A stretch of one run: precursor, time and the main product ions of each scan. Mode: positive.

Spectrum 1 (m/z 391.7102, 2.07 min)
84.079 1686, 86.061 1663, 143.116 1071, 154.937 1481
177.102 3508, 189.090 10000, 195.077 1321, 196.082 1161
264.005 1276, 284.123 1161, 291.331 1252, 329.180 1321
351.097 1116, 357.194 1276

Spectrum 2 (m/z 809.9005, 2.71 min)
129.102 2583, 171.082 2483, 183.149 10000, 189.070 3154
208.111 2449, 211.146 4630, 243.133 2114, 400.829 2483
415.232 6910, 538.829 2114, 644.018 2383, 677.356 2449
798.340 2281, 809.894 8722

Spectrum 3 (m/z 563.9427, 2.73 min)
120.082 3638, 129.105 2500, 146.063 2195, 183.149 5557
188.071 10000, 205.103 3777, 211.109 2111, 211.146 2527
215.091 2084, 245.085 2444, 318.179 2278, 323.184 2000
428.227 2361, 451.253 2861

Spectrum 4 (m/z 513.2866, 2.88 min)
84.045 1875, 101.069 1000, 171.148 3218, 199.144 1156
212.071 979, 217.133 1042, 245.115 10000, 342.180 1125
358.215 1395, 427.275 917, 454.220 1323, 455.260 2438
456.274 1250, 472.294 4031

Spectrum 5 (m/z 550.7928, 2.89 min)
136.075 1771, 187.075 1333, 211.146 1428, 213.085 2172
217.136 2915, 226.085 1276, 230.114 10000, 231.107 1562
235.143 2095, 337.225 2800, 357.152 1924, 365.219 4553
440.089 1466, 516.272 1295

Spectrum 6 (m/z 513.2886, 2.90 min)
84.045 2462, 86.096 1361, 98.060 1558, 120.082 2549
148.063 1166, 171.148 4836, 195.112 1394, 199.144 1296
245.115 10000, 342.179 3289, 358.219 1242, 455.269 2354
456.272 2418, 472.289 1503

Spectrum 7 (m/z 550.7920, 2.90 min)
129.101 1487, 133.065 1422, 136.077 2173, 155.079 1503
213.093 1242, 230.113 10000, 231.126 1209, 245.131 1683
264.141 1372, 277.091 1177, 337.223 2369, 339.256 1193
355.164 1438, 365.215 1405

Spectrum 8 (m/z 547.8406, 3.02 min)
86.096 5923, 183.146 2703, 211.153 1572, 217.133 2162
231.175 1572, 242.153 1843, 265.994 1818, 270.105 1376
327.685 2433, 362.216 3022, 376.217 10000, 376.715 1769
377.221 1696, 410.165 1400

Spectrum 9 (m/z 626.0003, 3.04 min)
540.012 352, 541.008 594, 558.019 406, 559.027 229
622.030 1428, 623.034 10000, 624.031 2269

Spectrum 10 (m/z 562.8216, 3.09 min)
118.088 3586, 120.082 3276, 171.150 4146, 199.108 7393
200.114 3389, 227.102 5464, 228.105 3164, 245.127 3977
292.168 3081, 326.168 3054, 342.184 3137, 344.181 3977
427.270 3306, 455.263 10000

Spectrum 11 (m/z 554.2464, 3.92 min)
276.133 241, 296.205 257, 307.098 235, 311.142 268
322.999 235, 328.707 224, 427.088 230, 496.377 295
500.219 235, 518.216 295, 536.231 1794, 537.243 580
538.223 405, 554.245 10000

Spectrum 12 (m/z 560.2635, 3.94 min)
86.097 527, 257.183 291, 306.333 285, 310.669 345
323.026 307, 329.400 280, 401.730 258, 467.423 296
506.119 361, 506.227 635, 557.225 377, 557.265 355
558.249 388, 560.262 10000

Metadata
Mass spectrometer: maXis
Extract: methanol
Run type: medium control
Time: 72 h anaerobic incubation
Method: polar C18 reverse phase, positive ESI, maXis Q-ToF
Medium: fecal culture medium with bile salts
Strain: Propionibacterium acnes HL044PA1
Title: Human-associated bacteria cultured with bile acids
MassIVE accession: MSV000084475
